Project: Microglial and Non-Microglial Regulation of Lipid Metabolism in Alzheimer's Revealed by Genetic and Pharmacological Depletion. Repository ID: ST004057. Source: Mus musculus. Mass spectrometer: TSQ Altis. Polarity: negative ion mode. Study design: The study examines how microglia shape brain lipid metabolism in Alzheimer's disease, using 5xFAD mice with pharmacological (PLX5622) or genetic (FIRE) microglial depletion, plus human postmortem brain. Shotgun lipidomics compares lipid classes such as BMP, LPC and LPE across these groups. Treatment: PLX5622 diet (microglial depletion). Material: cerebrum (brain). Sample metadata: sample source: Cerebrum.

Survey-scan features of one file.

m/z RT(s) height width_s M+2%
544.2 2 1.4e4 5 -
639.1 3 1.5e4 4 -
929.6 3 1.3e4 4 -
897.0 3 1.2e4 9 -
817.1 4 2.2e4 7 -
854.7 4 2.1e4 7 -
997.5 4 1.7e4 4 -
793.6 4 1.7e4 3 -
530.9 4 1.4e4 7 -
887.2 5 3.9e4 4 -
930.4 5 2.7e4 7 -
961.4 5 2.1e4 5 -
847.6 5 1.5e4 7 -
734.3 5 1.4e4 7 -
677.5 5 1.3e4 8 -
725.0 5 1.1e4 15 -
589.4 5 9.2e3 8 -
929.2 6 2.6e4 6 -
786.3 6 2.6e4 5 -
665.4 6 2.0e4 11 -
575.1 6 2.0e4 8 -
620.0 6 1.9e4 7 -
558.3 6 1.7e4 6 -
970.9 6 1.7e4 9 -
681.6 6 1.7e4 12 -
765.7 6 1.7e4 6 -
967.6 6 1.7e4 5 -
573.0 6 1.6e4 13 -
887.7 6 1.5e4 4 -
751.9 6 1.5e4 9 -
826.5 6 1.3e4 8 -
996.3 6 1.1e4 6 -
832.3 7 2.8e4 10 -
922.6 7 2.5e4 7 -
859.1 7 2.4e4 6 -
730.2 7 2.3e4 6 -
715.0 7 2.2e4 6 -
564.2 7 2.0e4 8 -
547.5 7 1.9e4 11 -
864.4 7 1.8e4 4 -
983.8 7 1.8e4 3 -
704.6 7 1.5e4 10 -
681.2 7 1.0e4 10 -
933.7 7 7.2e3 5 -
858.3 8 2.1e4 7 -
898.3 8 2.1e4 4 -
930.9 8 1.9e4 7 -
977.7 8 1.7e4 9 -
802.3 8 1.5e4 6 -
647.7 8 1.1e4 9 -
600.4 9 3.9e4 8 -
619.2 9 2.6e4 8 -
809.6 9 2.5e4 7 -
817.5 9 2.4e4 10 -
844.4 9 2.2e4 12 -
732.8 9 2.1e4 10 -
754.3 9 1.9e4 17 -
692.3 9 1.6e4 6 -
824.3 10 3.1e4 11 -
811.0 10 3.0e4 10 -
994.3 10 2.8e4 9 -
688.3 10 2.0e4 7 -
785.1 10 1.9e4 9 -
542.1 10 1.4e4 8 -
703.0 10 1.1e4 10 -
625.4 10 1.1e4 5 -
655.9 10 7.4e3 10 -
840.7 11 3.9e4 11 -
521.1 11 2.8e4 3 -
831.2 11 2.6e4 8 -
976.1 11 2.5e4 7 -
833.2 11 2.4e4 7 -
759.6 11 2.2e4 5 -
623.1 11 2.1e4 6 -
560.1 11 2.0e4 11 -
549.2 11 1.7e4 10 -
932.8 11 1.5e4 6 -
568.3 11 1.3e4 11 -
516.3 11 1.3e4 4 -
667.6 11 9.5e3 6 -
612.2 11 7.7e3 14 -
991.8 11 5.0e3 8 -
924.5 12 3.1e4 23 -
922.1 12 3.1e4 4 -
708.2 12 2.7e4 7 -
729.4 12 2.7e4 7 -
880.3 12 2.4e4 4 -
689.2 12 2.2e4 9 -
668.6 12 2.0e4 19 -
964.8 12 2.0e4 6 -
929.3 12 1.9e4 6 -
705.2 12 1.8e4 6 -
704.2 12 1.8e4 6 -
629.2 12 1.8e4 10 -
515.3 12 1.8e4 6 -
636.4 12 1.7e4 7 -
664.6 12 1.4e4 16 -
680.5 13 3.4e4 13 -
889.4 13 3.1e4 6 -
700.2 13 2.6e4 7 -
